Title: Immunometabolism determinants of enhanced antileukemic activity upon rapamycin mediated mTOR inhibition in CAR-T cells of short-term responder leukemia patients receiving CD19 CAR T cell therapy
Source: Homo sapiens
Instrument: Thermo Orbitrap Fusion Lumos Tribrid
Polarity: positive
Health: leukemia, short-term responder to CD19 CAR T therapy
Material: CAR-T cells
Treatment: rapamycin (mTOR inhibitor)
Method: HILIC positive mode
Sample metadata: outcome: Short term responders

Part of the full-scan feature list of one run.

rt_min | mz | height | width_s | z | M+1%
1.63 | 452.3946 | 1.4e5 | 38 | - | -
1.63 | 334.1861 | 1.4e5 | 25 | - | -
1.63 | 367.2476 | 1.4e5 | 6 | - | -
1.63 | 227.1278 | 1.4e5 | 9 | - | -
1.63 | 211.1329 | 1.3e5 | 12 | - | -
1.63 | 396.2228 | 1.3e5 | 13 | - | -
1.63 | 155.1066 | 1.3e5 | 34 | - | -
1.63 | 292.1909 | 1.3e5 | 22 | - | -
1.63 | 320.2069 | 1.2e5 | 16 | - | -
1.63 | 171.1128 | 1.2e5 | 2 | - | -
1.63 | 254.1752 | 1.2e5 | 23 | - | -
1.63 | 125.0961 | 1.2e5 | 18 | - | -
1.63 | 93.0699 | 1.2e5 | 3 | - | -
1.63 | 227.2007 | 1.2e5 | 8 | - | -
1.63 | 98.0601 | 1.2e5 | 16 | - | -
1.63 | 181.1223 | 1.2e5 | 23 | - | -
1.64 | 429.1905 | 8.6e5 | 4 | 1 | 27
1.64 | 294.2065 | 7.1e5 | 7 | 1 | 19
1.64 | 118.0651 | 4.1e5 | 13 | - | -
1.64 | 311.2694 | 3.0e5 | 2 | - | -
1.64 | 130.0863 | 2.6e5 | 7 | - | -
1.64 | 137.0961 | 2.3e5 | 9 | - | -
1.64 | 139.0754 | 2.3e5 | 10 | - | -
1.64 | 414.2334 | 2.1e5 | 3 | - | -
1.64 | 426.2332 | 1.8e5 | 5 | - | -
1.64 | 391.3052 | 1.7e5 | 3 | - | -
1.64 | 152.1071 | 1.7e5 | 7 | - | -
1.64 | 169.0971 | 1.7e5 | 6 | - | -
1.64 | 195.1380 | 1.6e5 | 23 | - | -
1.64 | 168.1132 | 1.6e5 | 4 | - | -
1.64 | 79.0416 | 1.6e5 | 17 | - | -
1.64 | 453.3688 | 1.5e5 | 3 | - | -
1.64 | 388.3423 | 1.5e5 | 2 | - | -
1.64 | 274.1650 | 1.4e5 | 24 | - | -
1.64 | 249.1848 | 1.4e5 | 7 | - | -
1.64 | 208.1080 | 1.3e5 | 2 | - | -
1.64 | 283.1542 | 1.3e5 | 15 | - | -
1.64 | 270.2792 | 1.3e5 | 33 | - | -
1.64 | 408.3685 | 1.3e5 | 20 | - | -
1.64 | 253.1435 | 1.2e5 | 12 | - | -
1.65 | 385.2735 | 7.4e5 | 3 | 1 | 39
1.65 | 447.2012 | 6.2e5 | 4 | - | -
1.65 | 387.2892 | 5.8e5 | 4 | 1 | 22
1.65 | 474.4147 | 4.3e5 | 3 | - | -
1.65 | 230.1400 | 3.8e5 | 241 | - | -
1.65 | 430.3008 | 3.5e5 | 3 | - | -
1.65 | 361.2736 | 2.8e5 | 4 | - | -
1.65 | 389.3050 | 2.2e5 | 4 | - | -
1.65 | 153.1023 | 1.8e5 | 6 | - | -
1.65 | 117.1023 | 1.7e5 | 3 | - | -
1.65 | 469.1831 | 1.6e5 | 6 | - | -
1.65 | 410.2385 | 1.5e5 | 6 | - | -
1.65 | 196.1332 | 1.4e5 | 15 | - | -
1.65 | 350.1812 | 1.4e5 | 5 | - | -
1.65 | 269.1747 | 1.4e5 | 10 | - | -
1.65 | 139.1117 | 1.4e5 | 38 | - | -
1.65 | 532.3682 | 1.3e5 | 2 | - | -
1.65 | 267.1802 | 1.1e5 | 2 | - | -
1.66 | 446.3835 | 2.9e5 | 3 | - | -
1.66 | 328.2329 | 2.4e5 | 2 | - | -
1.66 | 576.3945 | 1.7e5 | 2 | - | -
1.66 | 200.1281 | 1.5e5 | 37 | - | -
1.66 | 212.1281 | 1.5e5 | 7 | - | -
1.66 | 151.1117 | 1.3e5 | 17 | - | -
1.67 | 121.9662 | 9.2e5 | 5 | - | -
1.67 | 81.0447 | 7.4e5 | 8 | - | -
1.67 | 474.3268 | 3.2e5 | 3 | - | -
1.67 | 222.1490 | 2.2e5 | 18 | - | -
1.67 | 133.1012 | 1.3e5 | 19 | - | -
1.67 | 193.1336 | 1.3e5 | 4 | - | -
1.68 | 372.2590 | 3.2e5 | 3 | - | -
1.68 | 339.2892 | 3.0e5 | 8 | - | -
1.68 | 272.2220 | 2.0e5 | 5 | - | -
1.68 | 254.2114 | 1.8e5 | 4 | - | -
1.68 | 337.2737 | 1.6e5 | 6 | - | -
1.68 | 110.0601 | 1.3e5 | 16 | - | -
1.68 | 313.1282 | 1.2e5 | 6 | - | -
1.68 | 136.0586 | 1.1e5 | 3 | - | -
1.69 | 81.0170 | 3.7e5 | 18 | - | -
1.69 | 518.3530 | 2.9e5 | 3 | - | -
1.69 | 230.1751 | 1.6e5 | 7 | - | -
1.70 | 253.1645 | 1.7e5 | 3 | - | -
1.70 | 246.1099 | 1.3e5 | 26 | - | -
1.70 | 203.2199 | 1.3e5 | 20 | - | -
1.70 | 153.1386 | 1.3e5 | 77 | - | -
1.70 | 194.1175 | 1.3e5 | 25 | - | -
1.70 | 267.1591 | 1.2e5 | 25 | - | -
1.70 | 87.0441 | 1.1e5 | 3 | - | -
1.70 | 150.0914 | 1.1e5 | 9 | - | -
1.71 | 401.1593 | 2.0e5 | 6 | - | -
1.72 | 416.2854 | 4.9e5 | 4 | - | -
1.72 | 283.1177 | 1.6e5 | 4 | - | -
1.72 | 476.3058 | 1.5e5 | 20 | - | -
1.72 | 207.1492 | 1.3e5 | 28 | - | -
1.72 | 240.1523 | 1.2e5 | 9 | - | -
1.73 | 81.0447 | 7.0e5 | 4 | - | -
1.73 | 179.1179 | 2.5e5 | 76 | - | -
1.73 | 554.1754 | 2.2e5 | 66 | - | -
1.73 | 562.3792 | 1.7e5 | 4 | - | -
1.73 | 190.1438 | 1.4e5 | 7 | - | -
